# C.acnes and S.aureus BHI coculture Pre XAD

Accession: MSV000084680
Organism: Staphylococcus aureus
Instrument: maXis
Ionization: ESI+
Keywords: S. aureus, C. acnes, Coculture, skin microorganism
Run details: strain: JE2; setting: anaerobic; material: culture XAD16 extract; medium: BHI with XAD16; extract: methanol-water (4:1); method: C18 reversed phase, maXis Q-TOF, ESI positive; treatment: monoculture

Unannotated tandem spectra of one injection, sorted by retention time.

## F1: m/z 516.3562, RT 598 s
403.2046 100
347.1374 54
459.2627 38
157.1284 28
404.2103 14
213.0639 12
291.0726 11
296.1855 9
430.2786 8
343.1861 8
167.0688 8
199.1072 8
197.0808 8
501.1627 7
404.1776 7
244.1236 7
371.2361 7
194.0906 7

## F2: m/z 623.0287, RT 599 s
540.0045 100
623.0332 92
477.9895 37
558.0162 33
475.9908 23
393.9687 22
455.9801 18
413.9746 15
415.9674 12
331.9507 11
541.0089 10
351.9582 9
457.9779 7
478.9820 6
289.9368 5
333.9504 5
395.9618 5
329.9547 5

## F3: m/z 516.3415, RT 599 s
403.2065 100
516.3454 96
459.2662 31
404.2058 22
347.1307 15
157.1299 13
429.2796 11
353.2277 11
185.1446 11
371.2538 11
99.0800 11
356.1354 10
237.1121 10
253.1432 9
197.0772 9
403.1474 9
193.0415 8
460.2668 8

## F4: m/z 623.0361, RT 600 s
540.0027 100
623.0290 93
477.9869 40
558.0128 34
475.9909 25
393.9674 22
455.9846 18
415.9685 15
413.9739 13
541.0052 12
331.9514 11
351.9578 9
289.9402 6
353.9526 5
457.9805 5
478.9875 5
269.9362 5
373.9594 4

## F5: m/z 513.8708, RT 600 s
157.1209 100
411.2812 54
469.3158 46
193.0556 36
353.2219 32
311.1181 28
123.0797 27
301.1163 27
215.1683 26
341.1728 26
511.3780 25
470.3168 24
269.1441 24
276.2865 23
283.1285 23
371.2209 23
487.3241 23
337.2368 22

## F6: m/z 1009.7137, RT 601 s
347.1742 100
117.0944 99
157.1207 97
699.3065 71

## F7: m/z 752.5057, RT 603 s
551.3250 100
495.2660 98
607.3893 70
552.3333 53
663.4504 48
608.3899 43
496.2690 41
664.4584 38
685.4417 20
686.4410 11
609.3995 10
439.2064 10
665.4427 9
553.3409 7
750.5473 7
533.2150 6
610.3939 6
301.1765 5

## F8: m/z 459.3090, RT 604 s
457.3752 100
132.1004 38
405.3122 31
439.2747 27
201.0889 24
312.2086 23
237.1060 22
121.1062 22
124.0422 22
292.0856 22
105.0320 21
253.1157 21
312.1808 21
143.0944 20
193.1008 20
399.2614 19
109.0740 19

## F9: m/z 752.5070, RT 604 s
495.2718 100
607.3919 86
551.3339 81
663.4645 48
608.4044 39
496.2776 37
664.4734 31
552.3393 29
439.2067 23
685.4648 15
685.4339 13
686.4331 13
609.4009 10
608.5386 7
553.3668 7
383.1455 6
497.2107 6
551.4089 6

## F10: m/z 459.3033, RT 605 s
459.3040 100
457.3492 50
137.1400 3
119.0889 3
297.1738 3
101.0694 2
209.1760 2
214.1112 2
256.1386 2
386.9802 2
280.1821 2

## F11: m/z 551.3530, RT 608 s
551.3574 100
185.0804 79
276.1595 52
378.2266 50
439.2322 39
139.0782 32
167.0687 24
379.2080 23
217.1266 22
491.3294 20
322.1691 18
258.1475 18
332.2213 17
304.1523 15
489.3206 15
259.1520 14
189.1279 14
333.2269 11

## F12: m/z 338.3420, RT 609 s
224.1272 100
336.2527 63
225.1342 11
195.0894 9
294.1680 8
135.1209 5
114.0927 4
180.1034 4
223.1335 4
126.1095 4
257.1749 3
231.2080 3
271.0670 3
153.1112 3
123.0738 3
152.1087 3
336.1344 3
218.1312 3

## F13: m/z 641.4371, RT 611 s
641.4417 100
280.1566 39
505.3332 29
389.2507 26
313.1973 24
447.2931 21
117.0908 20
563.3676 18
234.1505 18
175.1316 16
281.1552 14
233.1775 12
429.2828 10
283.2604 9
390.2520 8
561.3677 8
621.4407 8
445.2755 7

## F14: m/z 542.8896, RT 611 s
157.1213 100
540.5338 85
256.2640 73
353.2251 49
233.1714 48
371.2404 47
273.2068 35
482.3818 35
487.3209 35
215.1646 30
183.0638 26
115.0752 25
429.2793 24
370.2542 24
99.0804 23
295.1917 22
192.1361 21
505.3412 21

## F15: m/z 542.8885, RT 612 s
157.1233 100
482.3797 53
215.1644 51
540.5381 50
429.2888 44
370.2606 41
295.1891 30
483.3843 29
115.0766 29
256.2631 25
371.2422 24
487.3211 24
117.0963 24
527.3518 23
177.0861 23
258.1371 23
156.0696 22
233.1783 21

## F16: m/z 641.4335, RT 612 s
641.4390 100
280.1531 30
117.0910 20
447.2924 19
175.1321 17
389.2529 14
505.3386 12
477.3196 11
639.4370 10
563.3751 9
186.1218 8
298.1687 8
313.2001 7
621.4133 7
281.1598 6
233.1725 6
234.1574 6
262.1468 6

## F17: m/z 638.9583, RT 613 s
280.1528 100
447.2928 86
389.2534 84
186.1228 60
298.1662 58
117.0908 58
505.3337 57
175.1327 56
563.3712 46
331.2130 40
477.3202 38
234.1496 30
503.3146 28
506.3337 28
262.1438 27
313.1949 27
233.1729 25
371.2369 25

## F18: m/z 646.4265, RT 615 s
646.4268 100
280.1531 37
403.2017 37
459.2661 31
586.4084 27
515.3295 22
474.2841 18
404.2052 17
414.2574 12
534.3079 12
347.1400 12
262.1418 12
234.1474 11
644.4105 10
587.4111 10
216.1378 9
535.3078 7
460.2671 7

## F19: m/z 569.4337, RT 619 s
363.2673 100
569.4359 96
157.1007 83
219.1764 63
307.2061 49
251.1441 33
364.2706 30
282.2766 29
283.2809 23
310.3161 23
284.2876 22
311.3077 21
222.1013 13
292.1862 12
220.1760 12
142.0818 11
237.1260 11
312.3190 10

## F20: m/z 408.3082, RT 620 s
250.1779 100
266.1734 29
251.1788 26
251.0809 20
150.0889 18
179.1256 13
178.1213 12
164.1064 10
362.2013 10
192.1355 10
171.0123 9
136.0752 9
155.0154 7
203.1084 7
108.0462 7
248.1574 7
298.1787 6
122.0582 6

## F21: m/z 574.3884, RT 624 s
574.3862 100
157.1231 10
572.0305 7
353.2236 5
242.0786 4
572.3792 4
215.1608 4
429.2917 4
211.0977 3
175.1335 3
295.2139 3
225.1100 3
120.0910 3
401.2384 3
241.0715 3
159.1310 3
516.1292 3
515.3238 3

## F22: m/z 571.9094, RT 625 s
157.1208 100
568.5728 21
215.1634 20
429.2788 19
569.4233 15
295.1827 13
371.2350 12
353.2244 11
411.2592 11
569.5759 10
177.1179 10
241.0727 10
115.0777 9
223.0597 9
158.1272 9
487.3245 9
193.1422 8
118.0781 8

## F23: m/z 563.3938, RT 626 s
282.2790 100
157.1242 78
310.3115 73
560.5247 40
560.4021 36
281.2970 32
299.3059 28
561.3786 27
561.5159 25
429.2844 25
327.3350 23
215.1627 22
197.0818 21
371.2424 21
309.3278 19
237.1129 16
430.2886 14
115.0723 12

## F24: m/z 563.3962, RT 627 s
157.1216 100
560.5195 99
310.3085 71
282.2802 67
299.3020 52
371.2416 40
281.2998 37
561.5240 32
429.2791 24
560.3949 22
327.3333 22
115.0737 19
215.1650 18
561.3892 18
309.3244 17
233.1779 16
353.2307 16
313.1965 14

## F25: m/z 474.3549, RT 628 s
474.3557 100
362.2310 53
471.3717 14
472.3689 9
155.0705 8
250.1075 7
294.1631 4
135.1189 4
363.2320 4
135.0797 4
132.1004 4
432.2049 3
136.1150 3
239.1493 3
248.0930 3
312.1906 3
414.1983 3
213.0529 2

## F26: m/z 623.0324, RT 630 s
540.0065 100
623.0322 97
477.9907 39
558.0172 36
393.9723 23
475.9929 22
455.9880 18
415.9731 15
331.9536 13
413.9794 13
541.0098 12
351.9607 9
289.9439 7
353.9564 5
457.9844 5
287.9486 4
478.9887 4
333.9485 4

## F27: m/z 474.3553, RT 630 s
474.3527 100
362.2271 31
471.3607 18
472.3712 11
432.2049 10
363.2327 10
400.2186 6
198.1173 6
266.1846 5
261.1304 5
269.1771 5
250.0960 5
95.0860 4
151.0639 4
171.0632 4
153.0055 4
107.0840 4
253.0524 4

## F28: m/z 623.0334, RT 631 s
623.0329 100
540.0071 99
477.9892 36
558.0200 31
475.9940 24
455.9877 20
393.9699 18
413.9781 13
415.9744 11
541.0109 11
331.9533 11
351.9602 9
457.9846 8
478.9878 6
289.9447 6
353.9565 5
373.9656 4
395.9672 4

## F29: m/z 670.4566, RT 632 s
670.4565 100
537.5355 76
299.3066 60
447.2950 46
282.2788 35
505.3412 35
117.0921 31
389.2522 31
175.1328 30
233.1778 27
281.2924 25
300.3105 25
563.3763 23
331.2059 20
538.5388 16
621.4222 16
284.2924 14
283.2831 14

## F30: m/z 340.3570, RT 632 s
340.3569 100
338.2839 69
134.0999 16
267.2023 5
200.1086 4
294.1717 4
238.1114 4
266.1845 4
295.1701 3
120.0841 3
182.0442 3
